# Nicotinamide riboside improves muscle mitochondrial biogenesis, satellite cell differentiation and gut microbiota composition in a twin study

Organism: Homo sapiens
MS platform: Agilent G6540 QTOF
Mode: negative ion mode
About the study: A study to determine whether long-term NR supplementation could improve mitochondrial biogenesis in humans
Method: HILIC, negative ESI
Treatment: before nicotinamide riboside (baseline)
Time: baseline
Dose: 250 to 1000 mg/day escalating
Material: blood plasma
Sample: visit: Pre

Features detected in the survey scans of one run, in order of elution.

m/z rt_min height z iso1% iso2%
386.996 4.78 1.3e3 - - -
632.998 4.78 1.1e3 - - -
382.995 4.78 1.1e3 - - -
714.843 4.78 9.9e2 - - -
406.991 4.78 9.5e2 - - -
751.008 4.78 9.4e2 - - -
386.989 4.79 1.0e3 - - -
500.994 4.79 9.6e2 - - -
338.998 4.81 1.0e3 - - -
262.993 4.81 9.8e2 - - -
550.999 4.81 9.5e2 - - -
162.983 4.82 1.0e3 - - -
396.992 4.83 1.2e3 - - -
453.000 4.83 1.1e3 - - -
581.000 4.83 1.0e3 - - -
440.997 4.84 1.3e3 - - -
292.985 4.84 1.1e3 - - -
490.991 4.84 1.1e3 - - -
448.995 4.84 1.1e3 - - -
508.992 4.84 1.0e3 - - -
422.999 4.85 1.0e3 - - -
336.995 4.85 9.9e2 - - -
186.103 4.86 1.4e3 - - -
306.919 4.86 9.6e2 - - -
492.993 4.86 9.5e2 - - -
442.894 4.86 9.5e2 - - -
687.001 4.87 1.2e3 - - -
502.992 4.87 9.8e2 - - -
298.995 4.88 9.8e2 - - -
552.998 4.88 9.7e2 - - -
250.993 4.89 9.3e2 - - -
332.998 4.90 1.4e3 - - -
406.997 4.90 1.2e3 - - -
316.986 4.90 9.5e2 - - -
340.998 4.92 9.4e2 - - -
544.993 4.93 1.1e3 - - -
568.997 4.93 1.1e3 - - -
426.991 4.93 1.1e3 - - -
430.997 4.93 9.9e2 - - -
256.990 4.94 1.4e3 - - -
555.000 4.94 1.1e3 - - -
392.987 4.94 1.0e3 - - -
637.008 4.95 1.2e3 - - -
384.997 4.95 9.6e2 - - -
434.995 4.96 1.1e3 - - -
422.997 4.96 1.0e3 - - -
683.009 4.96 9.8e2 - - -
382.995 4.96 9.3e2 - - -
572.997 4.98 1.1e3 - - -
346.994 4.98 1.0e3 - - -
398.995 4.98 9.6e2 - - -
735.007 4.98 9.6e2 - - -
418.993 4.99 1.3e3 - - -
609.005 4.99 9.6e2 - - -
490.995 5.00 1.3e3 - - -
318.989 5.00 1.3e3 - - -
594.995 5.00 1.2e3 - - -
394.983 5.00 1.2e3 - - -
538.998 5.00 1.1e3 - - -
517.000 5.00 1.1e3 - - -
286.991 5.00 1.1e3 - - -
438.989 5.00 1.0e3 - - -
280.987 5.00 1.0e3 - - -
292.988 5.00 9.9e2 - - -
519.000 5.00 9.7e2 - - -
304.995 5.00 9.4e2 - - -
693.001 5.00 9.3e2 - - -
314.993 5.01 1.3e3 - - -
440.995 5.01 1.2e3 - - -
522.999 5.01 1.1e3 - - -
488.992 5.01 1.1e3 - - -
510.994 5.01 1.1e3 - - -
665.002 5.01 9.8e2 - - -
356.994 5.02 1.4e3 - - -
312.990 5.02 1.3e3 - - -
466.992 5.02 1.2e3 - - -
336.990 5.02 1.2e3 - - -
454.999 5.02 1.2e3 - - -
284.998 5.02 1.2e3 - - -
540.993 5.02 1.2e3 - - -
502.998 5.02 1.2e3 - - -
436.992 5.02 1.1e3 - - -
382.997 5.02 1.1e3 - - -
571.000 5.02 1.1e3 - - -
505.001 5.02 1.1e3 - - -
705.005 5.02 9.8e2 - - -
629.004 5.02 9.8e2 - - -
354.995 5.02 9.6e2 - - -
750.998 5.02 9.5e2 - - -
682.997 5.02 9.4e2 - - -
581.004 5.02 9.4e2 - - -
368.990 5.03 1.3e3 - - -
465.000 5.03 1.2e3 - - -
406.994 5.03 1.2e3 - - -
582.996 5.03 1.2e3 - - -
470.997 5.03 1.2e3 - - -
604.997 5.03 1.1e3 - - -
423.003 5.03 1.1e3 - - -
566.996 5.03 1.1e3 - - -
619.001 5.03 1.0e3 - - -
530.995 5.03 1.0e3 - - -
342.988 5.03 1.0e3 - - -
579.003 5.03 9.7e2 - - -
590.993 5.03 9.5e2 - - -
557.000 5.03 9.3e2 - - -
340.999 5.04 1.4e3 - - -
320.995 5.04 1.1e3 - - -
794.999 5.04 1.0e3 - - -
697.003 5.04 9.9e2 - - -
416.996 5.04 9.7e2 - - -
516.994 5.04 9.6e2 - - -
542.992 5.04 9.5e2 - - -
667.002 5.04 9.4e2 - - -
338.996 5.05 1.3e3 - - -
438.999 5.05 1.0e3 - - -
500.997 5.06 1.1e3 - - -
452.924 5.06 9.3e2 - - -
615.004 5.07 1.2e3 - - -
412.986 5.08 1.1e3 - - -
462.994 5.09 9.3e2 - - -
432.993 5.10 1.1e3 - - -
468.995 5.10 9.5e2 - - -
508.990 5.11 1.0e3 - - -
547.004 5.11 9.7e2 - - -
453.000 5.12 1.3e3 - - -
132.868 5.12 9.4e2 - - -
396.993 5.13 1.0e3 - - -
444.989 5.14 1.2e3 - - -
342.992 5.14 9.6e2 - - -
700.994 5.15 1.0e3 - - -
350.992 5.16 1.3e3 - - -
473.003 5.16 1.2e3 - - -
561.002 5.16 1.1e3 - - -
280.982 5.17 1.3e3 - - -
388.998 5.17 1.1e3 - - -
290.998 5.17 1.1e3 - - -
394.983 5.18 1.5e3 - - -
356.992 5.18 1.3e3 - - -
464.997 5.18 1.1e3 - - -
362.989 5.18 1.1e3 - - -
594.979 5.18 1.0e3 - - -
370.996 5.18 1.0e3 - - -
498.999 5.18 1.0e3 - - -
684.999 5.18 9.8e2 - - -
630.993 5.18 9.5e2 - - -
634.996 5.19 1.0e3 - - -
587.005 5.19 1.0e3 - - -
332.997 5.19 1.0e3 - - -
568.997 5.19 9.6e2 - - -
482.997 5.20 1.2e3 - - -
422.995 5.20 1.1e3 - - -
302.991 5.20 1.0e3 - - -
592.999 5.20 9.9e2 - - -
616.997 5.20 9.5e2 - - -
484.996 5.21 1.3e3 - - -
520.989 5.21 1.2e3 - - -
466.996 5.21 1.1e3 - - -
348.994 5.21 1.1e3 - - -
316.991 5.21 1.1e3 - - -
530.992 5.21 1.0e3 - - -
620.999 5.21 9.7e2 - - -
458.997 5.21 9.7e2 - - -
669.001 5.21 9.6e2 - - -
811.003 5.21 9.5e2 - - -
490.995 5.22 1.4e3 - - -
444.983 5.22 1.3e3 - - -
519.000 5.22 1.2e3 - - -
487.002 5.22 1.1e3 - - -
619.002 5.22 1.0e3 - - -
562.999 5.22 1.0e3 - - -
412.987 5.22 9.8e2 - - -
342.988 5.22 9.4e2 - - -
334.999 5.23 1.3e3 - - -
576.997 5.23 1.1e3 - - -
330.983 5.23 1.1e3 - - -
524.993 5.23 1.1e3 - - -
654.999 5.23 1.0e3 - - -
670.997 5.23 1.0e3 - - -
606.998 5.23 9.9e2 - - -
402.995 5.23 9.4e2 - - -
512.997 5.24 1.3e3 - - -
105.019 5.24 1.3e3 - - -
218.990 5.24 1.3e3 - - -
500.992 5.24 1.2e3 - - -
434.998 5.24 1.2e3 - - -
367.001 5.24 1.2e3 - - -
272.998 5.24 1.1e3 - - -
839.001 5.24 1.0e3 - - -
378.998 5.24 1.0e3 - - -
478.996 5.24 9.3e2 - - -
316.042 5.25 1.4e3 - - -
248.054 5.25 1.3e3 - - -
176.999 5.25 1.2e3 - - -
404.998 5.25 1.2e3 - - -
558.999 5.25 1.2e3 - - -
258.997 5.25 1.1e3 - - -
613.001 5.25 1.1e3 - - -
398.997 5.25 1.1e3 - - -
460.995 5.25 1.1e3 - - -
334.991 5.25 1.1e3 - - -
644.990 5.25 1.0e3 - - -
190.994 5.25 9.8e2 - - -
771.000 5.25 9.4e2 - - -
322.997 5.26 1.4e3 - - -
426.989 5.26 1.4e3 - - -
130.993 5.26 1.3e3 - - -
452.996 5.26 1.3e3 - - -
456.993 5.26 1.3e3 - - -
382.998 5.26 1.2e3 - - -
586.994 5.26 1.2e3 - - -
467.002 5.26 1.2e3 - - -
504.999 5.26 1.1e3 - - -
410.997 5.26 1.1e3 - - -
558.991 5.26 1.0e3 - - -
727.001 5.26 1.0e3 - - -
639.002 5.26 9.9e2 - - -
780.999 5.26 9.7e2 - - -
506.993 5.26 9.5e2 - - -
250.995 5.26 9.4e2 - - -
336.992 5.27 1.4e3 - - -
262.993 5.27 1.3e3 - - -
468.999 5.27 1.3e3 - - -
304.992 5.27 1.1e3 - - -
242.988 5.27 1.1e3 - - -
538.992 5.27 1.1e3 - - -
354.995 5.27 1.1e3 - - -
631.001 5.27 1.0e3 - - -
424.990 5.27 9.9e2 - - -
526.997 5.27 9.6e2 - - -
608.995 5.27 9.6e2 - - -
228.992 5.28 1.4e3 - - -
555.000 5.28 1.2e3 - - -
637.001 5.28 1.2e3 - - -
380.989 5.28 1.1e3 - - -
292.992 5.28 1.1e3 - - -
316.986 5.28 1.0e3 - - -
351.000 5.28 1.0e3 - - -
212.990 5.28 1.0e3 - - -
489.000 5.28 9.4e2 - - -
737.002 5.28 9.3e2 - - -
522.998 5.29 1.5e3 - - -
1033.990 5.29 1.4e3 - - -
416.998 5.29 1.2e3 - - -
520.998 5.29 1.2e3 - - -
622.997 5.29 1.2e3 - - -
532.998 5.29 1.2e3 - - -
556.995 5.29 1.1e3 - - -
330.992 5.29 1.1e3 - - -
675.001 5.29 1.0e3 - - -
671.001 5.29 9.9e2 - - -
730.997 5.29 9.5e2 - - -
423.001 5.30 1.4e3 - - -
338.995 5.30 1.4e3 - - -
432.997 5.30 1.3e3 - - -
505.004 5.30 1.3e3 - - -
503.000 5.30 1.1e3 - - -
615.003 5.30 1.0e3 - - -
462.993 5.30 1.0e3 - - -
224.998 5.30 9.6e2 - - -
694.985 5.30 9.6e2 - - -
486.997 5.30 9.6e2 - - -
286.993 5.31 1.2e3 - - -
663.001 5.31 1.1e3 - - -
498.991 5.31 1.0e3 - - -
597.004 5.31 9.6e2 - - -
472.998 5.32 1.4e3 - - -
284.997 5.32 1.1e3 - - -
775.005 5.32 1.0e3 - - -
362.992 5.32 9.9e2 - - -
583.004 5.32 9.7e2 - - -
312.992 5.32 9.5e2 - - -
384.937 5.32 9.5e2 - - -
458.991 5.33 1.4e3 - - -
450.995 5.33 1.4e3 - - -
408.994 5.33 1.4e3 - - -
118.993 5.33 1.3e3 - - -
508.991 5.33 1.3e3 - - -
242.052 5.33 1.2e3 - - -
537.000 5.33 1.2e3 - - -
629.003 5.33 1.2e3 - - -
371.000 5.33 1.1e3 - - -
709.012 5.33 1.1e3 - - -
291.000 5.33 9.8e2 - - -
268.987 5.35 1.5e3 - - -
400.996 5.35 1.4e3 - - -
438.995 5.35 1.2e3 - - -
474.996 5.35 1.1e3 - - -
420.995 5.35 1.1e3 - - -
592.994 5.35 1.0e3 - - -
107.035 5.35 9.6e2 - - -
579.001 5.35 9.6e2 - - -
71.014 5.36 1.4e3 - - -
94.995 5.36 1.4e3 - - -
386.991 5.36 1.4e3 - - -
131.035 5.36 1.2e3 - - -
346.993 5.36 1.2e3 - - -
398.991 5.36 1.1e3 - - -
649.000 5.36 1.1e3 - - -
548.999 5.36 1.1e3 - - -
550.996 5.36 1.1e3 - - -
596.997 5.36 1.0e3 - - -
627.001 5.36 9.9e2 - - -
295.054 5.37 1.2e3 - - -
512.997 5.37 1.1e3 - - -
510.994 5.37 1.0e3 - - -
314.989 5.37 1.0e3 - - -
581.002 5.37 9.8e2 - - -
320.998 5.37 9.7e2 - - -
699.000 5.37 9.6e2 - - -
61.988 5.38 1.3e3 - - -
382.997 5.38 1.2e3 - - -
601.000 5.38 1.2e3 - - -
797.005 5.38 1.1e3 - - -
476.993 5.38 1.0e3 - - -
412.993 5.38 1.0e3 - - -
673.000 5.38 1.0e3 - - -
749.001 5.38 9.7e2 - - -
500.996 5.39 1.3e3 - - -
434.996 5.39 1.2e3 - - -
306.997 5.39 1.2e3 - - -
687.002 5.39 1.2e3 - - -
594.982 5.39 1.2e3 - - -
436.993 5.39 1.1e3 - - -
307.080 5.39 1.0e3 - - -
269.001 5.39 1.0e3 - - -
446.996 5.39 1.0e3 - - -
614.997 5.39 9.7e2 - - -
218.988 5.40 1.4e3 - - -
259.000 5.40 1.4e3 - - -
343.045 5.40 1.2e3 - - -
490.997 5.40 1.2e3 - - -
599.001 5.40 1.1e3 - - -
719.002 5.40 1.0e3 - - -
552.998 5.40 9.9e2 - - -
312.986 5.40 9.6e2 - - -
532.998 5.41 1.2e3 - - -
544.987 5.41 1.2e3 - - -
552.994 5.41 1.1e3 - - -
254.991 5.41 1.1e3 - - -
474.999 5.41 1.0e3 - - -
282.997 5.41 9.9e2 - - -
102.957 5.41 9.7e2 - - -
272.997 5.41 9.5e2 - - -
468.994 5.42 1.5e3 - - -
356.991 5.42 1.4e3 - - -
192.990 5.42 1.3e3 - - -
694.962 5.42 1.1e3 - - -
332.999 5.42 1.1e3 - - -
572.997 5.42 1.1e3 - - -
406.997 5.42 1.0e3 - - -
744.992 5.42 9.8e2 - - -
819.004 5.42 9.6e2 - - -
844.957 5.42 9.6e2 - - -
690.998 5.42 9.5e2 - - -
304.993 5.43 1.3e3 - - -
268.991 5.43 1.3e3 - - -
296.999 5.43 1.3e3 - - -
494.990 5.43 1.1e3 - - -
588.994 5.43 1.1e3 - - -
392.990 5.43 1.0e3 - - -
404.995 5.43 1.0e3 - - -
368.994 5.44 1.5e3 - - -
300.994 5.44 1.5e3 - - -
274.994 5.44 1.3e3 - - -
454.998 5.44 1.3e3 - - -
540.994 5.44 1.2e3 - - -
483.001 5.44 1.2e3 - - -
602.995 5.44 1.2e3 - - -
354.994 5.44 1.1e3 - - -
149.045 5.44 1.1e3 - - -
398.997 5.44 1.1e3 - - -
644.997 5.44 1.0e3 - - -
168.992 5.44 1.0e3 - - -
266.993 5.44 9.8e2 - - -
570.995 5.44 9.7e2 - - -
665.001 5.44 9.6e2 - - -
59.014 5.45 1.5e3 - - -
646.999 5.45 1.2e3 - - -
465.002 5.45 1.2e3 - - -
451.000 5.45 1.1e3 - - -
414.994 5.45 1.1e3 - - -
567.003 5.45 9.8e2 - - -
466.995 5.45 9.7e2 - - -
376.990 5.46 1.3e3 - - -
322.995 5.46 1.2e3 - - -
332.996 5.46 1.2e3 - - -
424.990 5.46 1.1e3 - - -
463.000 5.46 1.1e3 - - -
384.995 5.47 1.4e3 - - -
334.992 5.47 1.4e3 - - -
318.991 5.47 1.2e3 - - -
256.986 5.47 1.1e3 - - -
342.987 5.47 1.0e3 - - -
707.003 5.48 1.1e3 - - -
344.987 5.48 1.1e3 - - -
632.997 5.48 9.7e2 - - -
354.989 5.48 9.4e2 - - -
406.991 5.50 1.3e3 - - -
400.990 5.50 1.0e3 - - -
259.983 5.51 1.5e3 - - -
